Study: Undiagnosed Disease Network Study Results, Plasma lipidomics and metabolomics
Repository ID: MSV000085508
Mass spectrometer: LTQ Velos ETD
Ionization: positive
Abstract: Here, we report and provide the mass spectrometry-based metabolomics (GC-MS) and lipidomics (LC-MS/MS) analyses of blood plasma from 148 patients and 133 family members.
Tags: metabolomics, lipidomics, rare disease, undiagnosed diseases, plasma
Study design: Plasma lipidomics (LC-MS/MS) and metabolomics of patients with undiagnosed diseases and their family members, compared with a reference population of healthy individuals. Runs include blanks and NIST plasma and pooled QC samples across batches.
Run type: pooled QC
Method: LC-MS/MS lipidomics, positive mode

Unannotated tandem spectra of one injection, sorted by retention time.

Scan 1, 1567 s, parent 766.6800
465.4272 11
466.4203 24
467.4182 59
468.4069 100
469.4035 88
491.4438 11
492.4241 34
493.4137 31
519.5330 11
520.4623 40
521.4575 41
547.5229 9
548.4984 29
549.4808 39
576.4963 25
577.5137 41
748.7056 13
749.6486 26

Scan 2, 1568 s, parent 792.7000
491.4598 20
492.4494 51
493.4547 62
494.4708 67
495.4714 46
520.4499 10
521.4702 11
546.5544 9
547.4858 8
549.5749 6
574.5398 14
575.5432 15
601.5938 12
602.5817 49
603.5665 64
757.7458 14
774.7772 37
775.7566 100

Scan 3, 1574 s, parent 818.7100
518.5146 5
519.5251 13
520.4898 23
521.4811 25
522.5023 7
523.4871 6
599.5665 4
600.5880 20
601.5604 27
783.7639 10
801.0214 12
801.7689 100

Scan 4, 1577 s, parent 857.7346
95.0852 100
109.1010 78
121.1010 37
124.9098 36
184.0743 97
208.0074 36
228.1518 37
276.7994 37
322.1287 46
332.2773 35
521.9172 37
522.0693 40
538.4898 59
606.0009 42
761.8631 38
839.7982 54

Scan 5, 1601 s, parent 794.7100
495.5741 63
496.4913 100
497.4361 28
519.5679 27
520.5108 59
521.4810 26
522.4899 16
547.5679 16
548.5425 45
549.5147 16
550.5436 7
575.6290 20
576.5845 65
577.5408 24
604.6066 14
605.5864 6
776.7800 19
777.7374 10

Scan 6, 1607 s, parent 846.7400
546.5879 4
547.5633 12
548.5474 28
549.5353 27
550.5299 3
551.7091 3
573.5630 2
574.5918 7
575.5688 6
599.5862 5
600.6130 19
601.5810 27
602.6941 2
603.6833 2
811.8271 7
828.8427 8
829.8409 100

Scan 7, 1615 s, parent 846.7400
545.6133 4
546.5710 8
547.5849 13
548.5623 12
549.5713 21
550.5771 24
551.5669 27
572.5822 10
573.5817 17
574.5837 7
575.6181 10
577.6180 4
600.5821 12
601.5961 17
603.6044 6
811.8314 16
829.1859 9
829.8636 100

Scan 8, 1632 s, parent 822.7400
521.5233 36
522.5404 98
523.5332 100
524.5552 18
525.5326 16
547.6097 9
548.5754 34
549.5517 42
550.5386 29
551.5607 31
575.5992 7
576.5654 25
577.5842 38
578.5728 9
579.5811 11
604.6125 24
605.6047 38
805.9169 38

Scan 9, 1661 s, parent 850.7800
549.6539 40
550.6011 100
551.5375 68
575.6584 18
576.6536 49
577.6427 48
578.6199 33
579.6009 27
603.6646 7
604.6456 25
605.6247 20
832.9280 12
833.8940 24

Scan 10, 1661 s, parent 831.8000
523.4932 13
524.5101 36
525.5069 33
549.4667 11
570.5439 25
571.5960 86
572.5656 100
575.5473 17
577.5148 6
603.5756 10
813.8027 6
814.8604 12

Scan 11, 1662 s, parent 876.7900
575.7324 42
576.6786 100
577.6006 69
578.5704 61
579.5453 27
601.7321 32
602.6532 85
603.5782 52
604.5609 28
605.5620 14
840.8267 6
841.8695 6
858.8983 52
859.8317 46

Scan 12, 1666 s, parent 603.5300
135.1376 16
149.1809 13
245.2840 11
247.2662 26
263.2728 26
264.2858 24
265.2833 100
266.2794 27
319.2833 37
320.3142 40
321.2968 23
339.3159 28
340.3075 13
510.5341 13
528.5516 36
529.5230 20
546.5393 39
547.6154 12

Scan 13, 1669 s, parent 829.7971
95.0847 9
169.8703 6
224.8980 8
225.2220 15
272.2966 8
419.9243 6
451.2489 6
462.4245 6
523.4727 50
570.5473 100
581.6707 7

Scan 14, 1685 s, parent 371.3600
135.1422 34
147.1211 37
149.1260 36
162.1324 44
190.1798 40
203.2504 36
204.2593 45
216.2437 40
230.1769 36
234.2450 41
243.2392 48
244.2557 100
245.3033 47
258.2639 69
259.2901 49
260.2918 65
274.2739 49
288.3073 58

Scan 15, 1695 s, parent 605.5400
135.1406 13
149.1837 11
163.1873 6
165.2086 6
247.2671 25
248.2934 21
265.3309 100
266.2896 78
267.2850 13
320.3526 5
321.3478 16
322.3489 15
339.3451 17
340.3282 22
341.3425 7
530.5716 25
531.5907 6
548.5769 6

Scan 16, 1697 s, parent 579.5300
123.1496 10
135.1193 14
137.1448 12
149.1010 9
151.1543 12
165.1484 9
221.2265 7
239.2234 65
240.2373 43
247.2455 27
265.2725 99
266.2451 100
267.2433 16
313.2918 18
314.2905 20
321.2903 14
322.2965 18
504.5124 19

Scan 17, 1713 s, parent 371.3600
135.1354 34
147.1047 31
148.1134 29
161.1475 34
162.1570 38
204.1522 32
216.1850 46
230.1625 34
234.2354 34
243.2515 49
244.2345 100
245.2315 30
257.2310 29
258.2682 55
259.2685 38
260.2694 58
274.2850 49
288.2984 50

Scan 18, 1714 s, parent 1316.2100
586.9504 22
778.7893 15
805.4368 8
1035.9092 5
1060.0995 26
1139.2313 17
1226.0520 10
1227.0582 18
1255.1461 15
1256.2170 11
1256.9637 25
1267.0258 25
1267.9767 7
1269.5593 5
1271.2178 13
1297.0752 28
1298.1418 100
1299.1080 63

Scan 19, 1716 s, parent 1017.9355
243.1664 3
287.2817 2
369.3602 100
493.4788 8
565.5113 7
647.6037 27
649.6430 60
661.6384 2
729.7583 4
737.7384 4

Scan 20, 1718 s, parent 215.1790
81.1013 11
97.1265 5
107.1391 23
119.1011 56
121.0849 34
131.1525 17
133.1578 67
135.1677 14
145.1521 48
147.1690 15
159.0730 100
173.9877 4

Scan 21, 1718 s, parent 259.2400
81.0989 8
95.1013 19
107.1175 8
119.0900 22
121.0703 12
123.0850 11
133.0764 46
135.0655 21
147.1003 81
149.1293 29
161.1313 32
163.1612 28
175.1330 44
177.1821 24
189.1382 39
203.1145 100
217.2169 18
231.1812 14

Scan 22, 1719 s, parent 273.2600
95.0977 23
109.1061 22
119.0844 17
121.0678 22
123.0989 15
135.1205 24
147.1199 67
149.1949 23
161.1299 74
163.1976 30
165.1614 13
175.1602 32
177.1489 42
179.2018 10
203.1868 55
217.1410 100
231.2843 12
245.2746 19

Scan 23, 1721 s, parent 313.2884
135.1384 30
147.1150 28
159.0968 25
173.1336 35
175.1522 23
177.2061 23
187.2386 48
189.1660 52
201.1708 62
203.1604 65
215.2185 30
217.1892 64
229.1755 43
231.2229 57
243.2434 58
257.1881 100
271.2348 35
295.1246 29

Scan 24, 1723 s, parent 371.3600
147.1027 35
161.1956 34
162.1151 42
176.1665 32
190.1789 35
203.1608 31
204.2010 36
216.1612 40
234.2095 36
243.2104 41
244.1957 100
245.2083 38
258.2495 52
259.2096 43
260.2188 62
261.2733 32
274.2740 47
288.2538 48

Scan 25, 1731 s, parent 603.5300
135.1053 11
137.1034 2
149.1255 9
151.1836 4
163.1425 5
165.1609 4
247.2524 26
263.2623 5
265.2594 100
319.2882 6
321.2845 18
323.2905 3
339.3136 29
341.3982 4
511.5076 3
529.5181 18
547.6187 4
585.5493 3

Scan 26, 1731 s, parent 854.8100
551.5927 17
552.6159 54
553.5964 54
579.6619 23
580.6108 83
581.6090 100
609.6520 3
854.8052 5

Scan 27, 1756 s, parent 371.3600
135.1250 33
147.1378 34
161.1606 37
162.1850 33
175.1638 31
203.2085 32
204.2034 36
215.2244 31
216.2059 50
230.2057 41
234.2345 37
243.2331 49
244.2404 100
258.2794 63
259.2538 33
260.2543 64
274.2774 55
288.2737 59

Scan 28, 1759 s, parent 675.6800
305.2831 96
306.2883 100
307.2672 30
369.4134 3
370.4199 5
371.4531 2
658.5977 3

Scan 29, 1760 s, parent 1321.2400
455.1765 29
555.4044 47
574.2869 30
651.3898 27
927.8095 29
1135.3175 25
1185.4802 49
1261.0449 35
1261.6912 27
1263.0868 86
1264.1609 40
1267.0029 43
1278.0488 29
1284.9240 68
1292.1801 90
1302.8650 100
1303.7189 62
1312.0652 30

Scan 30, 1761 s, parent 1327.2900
667.6318 57
674.7626 84
675.7408 49
874.5300 27
906.6497 33
921.1103 37
996.9180 27
1013.9779 34
1194.1606 52
1240.0300 31
1261.9756 59
1266.9850 40
1268.0884 31
1270.4679 28
1273.1556 33
1289.1553 34
1309.3878 100
1314.2113 28

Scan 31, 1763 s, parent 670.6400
283.2809 34
284.3182 21
285.3160 12
303.2558 14
311.3262 37
369.4078 13
370.4135 33
371.4500 23
411.3610 8
483.0962 8
484.2317 10
610.3672 8
612.6028 16
613.4550 7
634.7052 18
635.4404 8
652.6152 100
653.5844 40

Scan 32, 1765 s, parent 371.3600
147.1285 36
149.1857 33
161.1245 43
175.2080 34
176.2061 34
189.1783 35
190.1442 35
216.2037 44
230.1876 36
234.2657 41
243.2556 44
244.2239 100
245.2506 42
258.2630 65
259.2574 42
260.2757 51
274.2853 50
288.3006 52

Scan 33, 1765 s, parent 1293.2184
1038.1481 11
1040.0271 21
1040.9539 11
1041.9728 62
1042.8824 22
1058.0575 12
1059.7850 16
1060.7697 15
1082.0131 16
1098.9644 14
1112.1223 18
1219.3461 14
1234.5425 18
1238.2279 17
1275.3990 15
1276.3026 36
1277.3767 12
1293.2371 100

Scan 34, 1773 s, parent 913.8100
599.6465 4
600.6406 7
601.6631 2
602.6554 1
605.6684 3
606.6893 6
607.7272 2
608.7496 3
627.9031 31
628.7469 54
629.6395 18
630.6168 28
631.6282 3
655.7059 4
656.6953 9
657.6722 1
913.8159 100

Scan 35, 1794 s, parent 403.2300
283.3035 100
284.3149 23
329.1353 20
343.1382 2
384.3203 5
385.3282 8
386.2464 2

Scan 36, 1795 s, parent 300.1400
199.0375 67
200.1953 39
239.2305 12
240.2723 26
241.2086 11
242.1229 11
243.1107 8
244.2667 7
253.2831 12
254.2210 16
256.1791 7
258.1383 20
259.0984 12
264.1420 8
272.1995 7
281.1819 18
282.2937 99
283.1786 100

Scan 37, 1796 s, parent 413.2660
170.9636 5
189.0362 4
301.1263 100
311.3734 2
313.1712 17
325.2454 3
353.3238 4
367.2420 2
394.3587 3
395.2784 12
396.3333 2

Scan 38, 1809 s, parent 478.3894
337.3363 17
391.3222 15
393.0622 27
415.4065 12
417.3980 14
418.2924 40
419.2608 23
420.2502 25
433.3747 10
434.2914 9
435.2499 11
442.4515 21
443.3174 36
459.4811 36
460.4588 100
461.2951 99
469.3912 18
478.3923 67

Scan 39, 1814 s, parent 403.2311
283.2636 100
284.2670 22
384.2287 6
385.2314 2

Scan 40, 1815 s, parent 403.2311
283.2912 100
284.3191 22
329.1825 22
343.2660 3
361.2768 3
384.3248 5
385.3233 9
386.2791 3

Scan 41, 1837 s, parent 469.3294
213.0998 3
281.1539 1
283.2202 1
329.1656 11
337.1616 1
339.1827 3
381.2676 2
395.1367 2
409.2566 7
411.2132 2
423.1705 1
427.3212 2
433.2950 1
450.4081 4
451.3708 26
452.3716 12
460.2859 1
469.3361 100

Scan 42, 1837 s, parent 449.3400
141.1266 16
239.2054 12
290.3326 11
291.1968 17
335.1649 37
349.2581 10
361.2782 12
369.3212 13
387.2533 9
389.3124 31
391.2807 16
403.4779 9
405.2443 9
413.3268 10
414.3163 9
430.4131 11
431.3366 100
432.2907 23

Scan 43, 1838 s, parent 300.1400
168.9828 8
199.1721 60
200.1329 30
212.1729 7
225.1635 11
240.2834 27
241.2758 7
242.1299 8
254.3010 11
256.2159 6
258.2888 22
259.1604 7
264.2240 15
265.2351 9
272.2105 6
273.2966 10
282.2120 63
283.1974 100

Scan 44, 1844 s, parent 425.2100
123.1595 9
237.0169 7
238.9807 7
267.1612 7
281.0463 10
295.1357 8
311.2308 6
337.2600 6
343.1915 5
351.2335 6
365.2227 100
367.1505 14
379.2828 8
383.2484 6
389.2869 8
406.3040 13
407.3012 52
408.3722 23

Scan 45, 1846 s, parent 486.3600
99.0444 67
108.8800 51
114.8998 48
159.8890 53
180.8234 55
182.0808 49
182.0931 53
265.1408 87
283.2639 100
318.6753 46
340.4048 63

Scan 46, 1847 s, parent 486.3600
283.2779 7
325.3385 5
354.2478 7
365.2624 5
399.2338 100
401.1195 15
404.4375 7
425.4482 7
426.3798 12
428.4128 7
440.5214 7
442.4340 6
443.9710 5
450.3860 8
451.3714 11
467.5355 16
468.4102 61
469.3181 53

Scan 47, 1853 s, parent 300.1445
169.0883 4
199.0915 43
200.0954 23
212.1707 4
239.2957 7
240.1615 25
242.2616 7
243.2733 10
244.1833 7
254.2564 13
257.1868 6
258.2497 12
265.1937 8
271.2924 4
272.3080 5
273.2820 4
282.1828 57
283.1573 100

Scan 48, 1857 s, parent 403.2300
273.1678 2
283.3053 100
284.2892 26
313.3109 2
329.0907 29
343.1897 3
361.2975 3
384.4187 4
385.2703 11
386.2371 3

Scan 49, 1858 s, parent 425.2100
123.1331 6
237.2082 6
251.1851 6
267.2312 7
281.1818 5
295.1260 13
337.2940 10
343.1892 5
365.2286 100
366.0034 9
367.1967 9
379.3222 5
381.1924 5
383.3153 6
389.1987 9
406.2698 10
407.3082 62
408.3639 22

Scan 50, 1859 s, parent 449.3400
141.1187 17
142.1725 15
239.2038 18
289.2223 13
290.1739 19
291.1800 22
309.2659 14
335.1663 41
361.2061 16
369.2564 18
389.1103 48
391.2144 22
403.1721 11
405.2430 17
413.2464 20
430.7619 36
431.3762 100
432.1504 29

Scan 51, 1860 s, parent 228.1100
141.1873 3
142.1377 7
155.0698 2
165.1202 3
168.0943 100
169.1671 9
170.0832 42
173.1836 3
182.2242 17
185.9925 12
186.9833 57
188.0333 5
192.1963 11
205.1170 5
210.1914 56
211.2438 33

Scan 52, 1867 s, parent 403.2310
283.2637 100
284.2671 21
384.2291 7

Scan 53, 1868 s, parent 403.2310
283.2766 100
284.2588 23
329.0918 24
343.2701 2
361.3049 3
384.2933 5
385.2974 10
386.2073 3

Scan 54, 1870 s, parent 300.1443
199.0894 46
200.1145 34
212.1968 6
215.0374 5
237.2193 7
239.9845 19
242.0522 7
243.1608 8
254.1984 13
255.2957 9
257.3135 6
258.2101 17
264.2713 9
265.1824 11
273.2074 9
281.1909 7
282.2288 70
283.1291 100

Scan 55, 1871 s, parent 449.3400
141.0899 21
239.0953 17
290.1909 16
291.1111 26
319.2723 9
335.1487 36
361.2632 15
369.3040 11
387.3515 11
389.1421 46
391.2120 22
403.3588 14
405.3450 10
407.2650 9
413.2622 15
430.4341 21
431.3219 100
432.2294 26

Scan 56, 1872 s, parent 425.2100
122.9887 8
223.1052 6
237.1827 7
251.2202 6
267.1717 6
281.1455 11
295.1973 12
325.2438 6
337.2342 11
351.3280 5
365.2529 100
367.2886 9
379.2553 7
381.2438 6
389.3335 8
406.4240 18
407.3400 62
408.4399 28

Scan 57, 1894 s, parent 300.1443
155.0964 7
199.1689 40
200.0598 28
211.1603 7
225.1253 6
226.1715 8
240.2019 18
242.1164 9
243.1100 7
244.1691 6
254.1970 15
256.1960 6
264.2328 11
265.1947 8
272.2746 8
281.2331 9
282.2180 70
283.1673 100

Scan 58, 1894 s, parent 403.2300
283.2637 100
284.2671 20
384.2284 6

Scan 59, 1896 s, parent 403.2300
273.2099 2
283.3015 100
284.2626 23
329.1243 28
343.1440 3
361.2265 3
384.2952 5
385.2878 11
386.2236 4

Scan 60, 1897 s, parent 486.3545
101.8574 32
105.0865 32
117.1299 35
123.0424 51
211.8018 32
255.2336 100
269.1196 38
283.2653 68
316.0214 38
343.1308 47
372.4216 35
378.2425 36
395.2142 36
401.2755 42
426.2826 42

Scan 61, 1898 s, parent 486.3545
239.1877 3
255.1793 4
283.3362 4
354.2357 4
398.4243 5
399.3056 100
401.0724 15
426.3464 15
427.1905 4
428.2888 10
441.4460 6
444.4436 5
450.1848 11
451.3588 12
467.4086 10
468.4351 42
469.3439 47
477.8052 4

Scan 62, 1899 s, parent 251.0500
117.1048 22
118.1444 8
123.1314 18
133.1275 23
135.1792 7
149.1136 7
153.1695 7
163.1711 7
175.0853 62
177.2280 8
191.1248 18
193.1986 18
195.2141 7
205.1997 15
209.2051 16
215.1541 25
223.2659 9
233.1692 100

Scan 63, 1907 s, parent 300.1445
169.1992 7
199.0972 59
200.1422 30
210.1160 5
212.1549 7
226.2299 6
240.2158 12
242.1219 5
243.2826 4
244.0746 6
254.2498 5
258.0597 16
258.8072 5
264.2144 6
265.2412 9
281.3287 9
282.1774 55
283.1389 100

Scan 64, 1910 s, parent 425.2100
123.1243 6
237.1541 6
239.2681 7
251.1879 5
281.0986 7
295.1382 15
309.2752 5
337.2650 8
343.2221 6
351.2564 6
364.3930 7
365.1904 100
367.2349 13
379.2586 5
383.3590 5
406.3291 13
407.3151 60
408.3170 20

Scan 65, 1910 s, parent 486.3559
101.0602 47
106.0497 46
123.0415 60
131.8262 50
165.0916 47
187.0895 49
255.2319 81
265.1385 63
283.2632 100
311.2971 78
328.6826 45
329.1733 71
401.1149 59
443.3491 44

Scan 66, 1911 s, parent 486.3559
353.3448 5
354.3559 4
397.3626 5
398.3462 5
399.2504 100
401.2255 14
410.3502 5
423.1320 5
426.2678 18
428.3141 6
441.2410 4
444.2360 4
450.4478 8
451.3690 13
467.7839 27
468.4437 37
469.3651 52
477.3092 6

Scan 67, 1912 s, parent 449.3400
99.0646 7
141.1215 14
142.0939 10
239.1486 12
289.1129 7
290.1778 17
291.1573 23
319.1996 7
335.2494 32
361.0995 10
369.4022 18
389.3053 34
391.1903 17
403.2571 12
405.2122 9
413.2702 13
431.3215 100
432.2615 24

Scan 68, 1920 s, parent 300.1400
111.0956 4
196.1387 3
199.1979 86
200.1928 27
211.1798 4
212.2488 9
225.1571 3
237.2322 5
239.1750 5
240.2119 22
243.2000 7
244.2188 6
254.2428 12
256.2265 7
258.2354 5
265.2563 5
282.2408 82
283.2002 100

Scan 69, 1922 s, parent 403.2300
283.2856 100
284.2717 21
329.1536 23
343.1161 3
345.1513 2
361.2118 3
384.3093 5
385.3116 11
386.2383 3

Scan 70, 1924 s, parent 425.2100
123.0857 6
237.1785 8
253.1954 5
281.2355 7
295.1782 16
337.2695 11
343.1939 5
350.9729 7
364.4248 7
365.2187 100
367.1831 12
369.3090 5
379.2971 7
383.0932 9
389.1536 10
406.3361 16
407.3278 65
408.3400 23

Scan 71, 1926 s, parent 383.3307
123.1515 8
137.1431 8
163.1266 7
209.2062 9
239.2202 8
247.2798 8
251.1943 7
253.2645 18
295.2009 17
301.3179 10
323.2871 31
325.2348 9
327.1775 27
337.1994 11
339.2409 8
347.2224 10
365.2906 100
366.3890 10

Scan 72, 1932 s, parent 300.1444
168.1068 7
199.0757 52
200.1178 25
225.1396 5
226.2463 5
240.2088 25
242.0898 10
243.1725 4
244.2215 5
254.2526 10
258.2104 6
258.9197 4
264.0341 6
265.1562 10
272.2290 8
281.3337 10
282.2017 66
283.1796 100

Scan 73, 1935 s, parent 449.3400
141.1839 20
142.1567 12
239.1502 16
290.1382 21
291.1893 18
335.1270 42
361.2450 16
369.3509 15
389.1956 37
391.2536 23
403.3425 10
405.3446 15
407.2235 10
413.2670 21
430.8145 30
431.4280 97
432.2777 18
449.3359 100

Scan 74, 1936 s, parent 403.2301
273.0765 3
283.2552 100
284.2563 22
313.3425 2
329.0928 26
342.9638 4
361.2477 4
384.3561 5
385.2844 10
